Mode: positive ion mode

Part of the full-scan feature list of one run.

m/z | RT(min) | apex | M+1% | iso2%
130.968 | 2.73 | 4.9e1 | - | -
281.149 | 2.76 | 2.4e1 | - | -
141.959 | 2.77 | 4.9e1 | - | -
275.895 | 2.77 | 1.1e1 | - | -
143.962 | 2.77 | 8.9e0 | - | -
158.003 | 2.79 | 2.6e1 | - | -
143.116 | 2.79 | 1.2e1 | - | -
130.007 | 2.81 | 1.1e1 | - | -
145.928 | 2.82 | 1.3e1 | - | -
154.998 | 2.82 | 7.9e0 | - | -
158.002 | 2.86 | 2.7e1 | - | -
111.019 | 2.86 | 2.6e1 | - | -
130.970 | 2.88 | 4.6e1 | - | -
186.960 | 2.88 | 2.6e1 | - | -
102.011 | 2.90 | 1.3e1 | - | -
115.970 | 2.90 | 9.7e0 | - | -
112.958 | 2.92 | 1.0e1 | - | -
470.140 | 2.93 | 1.2e1 | - | -
135.101 | 2.93 | 3.1e1 | - | -
131.975 | 2.93 | 7.2e0 | - | -
141.958 | 2.95 | 4.5e1 | - | -
186.954 | 2.95 | 2.6e1 | - | -
128.953 | 2.97 | 4.7e1 | - | -
112.017 | 2.97 | 1.0e1 | - | -
145.926 | 2.98 | 1.5e1 | - | -
117.953 | 2.99 | 8.0e0 | - | -
117.932 | 2.99 | 7.1e0 | - | -
112.967 | 2.99 | 1.4e1 | - | -
102.088 | 2.99 | 1.0e1 | - | -
182.956 | 2.99 | 9.5e0 | - | -
110.018 | 2.99 | 9.1e0 | - | -
114.974 | 3.02 | 1.4e1 | - | -
110.015 | 3.03 | 1.4e1 | - | -
158.005 | 3.04 | 2.6e1 | - | -
156.972 | 3.04 | 9.1e0 | - | -
375.186 | 3.04 | 9.1e0 | - | -
141.961 | 3.05 | 5.0e1 | - | -
102.017 | 3.08 | 1.5e1 | - | -
116.977 | 3.09 | 8.1e0 | - | -
111.986 | 3.10 | 1.8e1 | - | -
128.952 | 3.11 | 5.1e1 | - | -
229.153 | 3.12 | 4.8e1 | - | -
334.124 | 3.12 | 8.1e0 | - | -
112.020 | 3.12 | 7.2e0 | - | -
158.001 | 3.14 | 2.8e1 | - | -
159.968 | 3.14 | 7.1e0 | - | -
111.987 | 3.16 | 1.3e1 | - | -
102.087 | 3.18 | 1.0e1 | - | -
169.975 | 3.19 | 9.0e0 | - | -
223.110 | 3.20 | 2.0e1 | - | -
117.936 | 3.20 | 1.2e1 | - | -
192.063 | 3.21 | 2.4e1 | - | -
130.068 | 3.21 | 1.5e1 | - | -
483.052 | 3.23 | 2.6e1 | - | -
307.170 | 3.24 | 5.0e1 | 30 | -
406.136 | 3.24 | 2.7e1 | - | -
625.153 | 3.24 | 1.6e1 | - | -
111.983 | 3.24 | 1.2e1 | - | -
117.962 | 3.24 | 7.1e0 | - | -
599.174 | 3.25 | 1.2e1 | - | -
100.511 | 3.25 | 7.1e0 | - | -
787.184 | 3.26 | 2.7e1 | - | -
171.994 | 3.26 | 8.1e0 | - | -
561.234 | 3.26 | 5.7e1 | - | -
117.940 | 3.29 | 8.9e0 | - | -
143.960 | 3.29 | 8.8e0 | - | -
110.024 | 3.29 | 7.8e0 | - | -
102.092 | 3.30 | 1.2e1 | - | -
494.159 | 3.31 | 1.6e1 | - | -
100.510 | 3.31 | 1.1e1 | - | -
392.590 | 3.31 | 7.1e0 | - | -
111.982 | 3.32 | 1.5e1 | - | -
114.966 | 3.33 | 1.2e1 | - | -
130.968 | 3.34 | 5.6e1 | - | -
158.005 | 3.34 | 3.3e1 | - | -
112.016 | 3.36 | 1.3e1 | - | -
236.945 | 3.37 | 1.0e1 | - | -
112.968 | 3.37 | 8.1e0 | - | -
139.021 | 3.37 | 8.1e0 | - | -
154.986 | 3.38 | 8.1e0 | - | -
145.947 | 3.39 | 7.4e0 | - | -
143.962 | 3.40 | 7.1e0 | - | -
552.253 | 3.41 | 2.1e1 | - | -
599.148 | 3.41 | 2.0e1 | - | -
115.963 | 3.42 | 1.3e1 | - | -
116.068 | 3.42 | 6.8e0 | - | -
154.991 | 3.44 | 1.1e1 | - | -
102.011 | 3.45 | 1.5e1 | - | -
128.955 | 3.46 | 4.3e1 | - | -
111.019 | 3.46 | 3.0e1 | - | -
169.975 | 3.46 | 9.1e0 | - | -
186.951 | 3.48 | 2.4e1 | - | -
130.003 | 3.48 | 1.3e1 | - | -
128.951 | 3.49 | 5.4e1 | - | -
102.093 | 3.50 | 1.6e1 | - | -
613.133 | 3.52 | 7.1e0 | - | -
611.162 | 3.53 | 5.8e1 | - | -
169.983 | 3.53 | 1.1e1 | - | -
208.952 | 3.53 | 7.1e0 | - | -
102.090 | 3.54 | 1.1e1 | - | -
102.012 | 3.55 | 1.6e1 | - | -
112.016 | 3.55 | 1.4e1 | - | -
130.005 | 3.56 | 1.4e1 | - | -
127.077 | 3.56 | 1.3e1 | - | -
117.089 | 3.56 | 1.2e1 | - | -
110.016 | 3.56 | 1.1e1 | - | -
279.141 | 3.58 | 3.7e1 | - | -
193.924 | 3.58 | 9.1e0 | - | -
112.959 | 3.59 | 1.0e1 | - | -
607.607 | 3.61 | 5.0e1 | - | -
629.123 | 3.61 | 1.2e1 | - | -
634.055 | 3.62 | 4.2e1 | 55 | -
635.571 | 3.62 | 8.1e0 | - | -
597.140 | 3.63 | 2.9e1 | - | -
580.826 | 3.63 | 1.2e1 | - | -
693.073 | 3.64 | 5.0e1 | 37 | -
130.155 | 3.64 | 1.1e1 | - | -
186.964 | 3.65 | 2.0e1 | - | -
102.013 | 3.65 | 1.4e1 | - | -
111.983 | 3.66 | 2.0e1 | - | -
112.955 | 3.66 | 8.1e0 | - | -
128.950 | 3.68 | 3.5e1 | - | -
449.104 | 3.69 | 5.1e1 | - | -
112.012 | 3.69 | 1.1e1 | - | -
452.158 | 3.70 | 2.1e1 | - | -
102.093 | 3.70 | 1.4e1 | - | -
169.975 | 3.70 | 9.1e0 | - | -
130.005 | 3.70 | 1.2e1 | - | -
182.965 | 3.70 | 7.1e0 | - | -
457.124 | 3.70 | 7.1e0 | - | -
773.200 | 3.71 | 2.2e1 | - | -
171.988 | 3.72 | 8.1e0 | - | -
137.986 | 3.73 | 7.6e0 | - | -
110.018 | 3.74 | 1.3e1 | - | -
154.994 | 3.74 | 9.6e0 | - | -
113.966 | 3.75 | 5.8e1 | - | -
727.200 | 3.75 | 2.2e1 | - | -
141.959 | 3.76 | 4.3e1 | - | -
111.018 | 3.76 | 2.9e1 | - | -
111.979 | 3.76 | 1.5e1 | - | -
177.055 | 3.76 | 8.9e0 | - | -
111.021 | 3.77 | 2.8e1 | - | -
100.510 | 3.77 | 7.9e0 | - | -
141.963 | 3.78 | 4.6e1 | - | -
637.118 | 3.78 | 9.1e0 | - | -
158.003 | 3.79 | 3.3e1 | - | -
743.188 | 3.79 | 3.0e1 | - | -
102.015 | 3.79 | 1.4e1 | - | -
666.085 | 3.80 | 8.1e0 | - | -
130.969 | 3.81 | 4.8e1 | - | -
597.162 | 3.81 | 3.2e1 | - | -
451.127 | 3.81 | 1.4e1 | - | -
102.094 | 3.81 | 1.0e1 | - | -
680.064 | 3.81 | 4.4e1 | - | -
607.602 | 3.81 | 3.6e1 | - | -
338.546 | 3.81 | 2.8e1 | - | -
1162.280 | 3.82 | 4.4e1 | - | -
681.071 | 3.82 | 3.1e1 | - | -
110.014 | 3.84 | 9.8e0 | - | -
406.162 | 3.85 | 3.4e1 | - | -
318.036 | 3.86 | 2.4e1 | - | -
171.992 | 3.86 | 1.1e1 | - | -
608.100 | 3.86 | 5.9e1 | 50 | -
130.965 | 3.86 | 3.6e1 | - | -
186.961 | 3.86 | 2.4e1 | - | -
585.152 | 3.86 | 2.0e1 | - | -
461.111 | 3.86 | 1.7e1 | - | -
339.545 | 3.86 | 1.0e1 | - | -
1214.208 | 3.87 | 3.1e1 | - | -
683.070 | 3.87 | 1.3e1 | - | -
340.052 | 3.87 | 7.1e0 | - | -
603.127 | 3.88 | 4.3e1 | - | -
619.095 | 3.88 | 2.3e1 | - | -
599.607 | 3.88 | 1.7e1 | - | -
599.110 | 3.88 | 1.2e1 | - | -
233.089 | 3.90 | 4.9e1 | - | -
330.549 | 3.90 | 2.1e1 | - | -
377.143 | 3.90 | 1.3e1 | - | -
209.156 | 3.92 | 4.5e1 | - | -
754.073 | 3.93 | 1.5e1 | - | -
1243.269 | 3.93 | 1.4e1 | - | -
159.964 | 3.93 | 8.0e0 | - | -
627.152 | 3.94 | 3.9e1 | - | -
333.043 | 3.94 | 1.9e1 | - | -
448.094 | 3.94 | 1.8e1 | - | -
662.070 | 3.94 | 1.5e1 | - | -
545.036 | 3.95 | 3.5e1 | - | -
156.973 | 3.95 | 8.1e0 | - | -
182.974 | 3.96 | 1.1e1 | - | -
640.268 | 3.97 | 4.2e1 | - | -
758.213 | 3.97 | 2.2e1 | - | -
787.202 | 3.97 | 1.6e1 | - | -
145.929 | 3.98 | 1.4e1 | - | -
102.015 | 3.98 | 1.1e1 | - | -
461.257 | 3.98 | 1.0e1 | - | -
727.192 | 3.99 | 1.7e1 | - | -
597.170 | 4.01 | 3.9e1 | - | -
128.952 | 4.02 | 4.6e1 | - | -
114.970 | 4.02 | 1.6e1 | - | -
632.288 | 4.03 | 1.2e1 | - | -
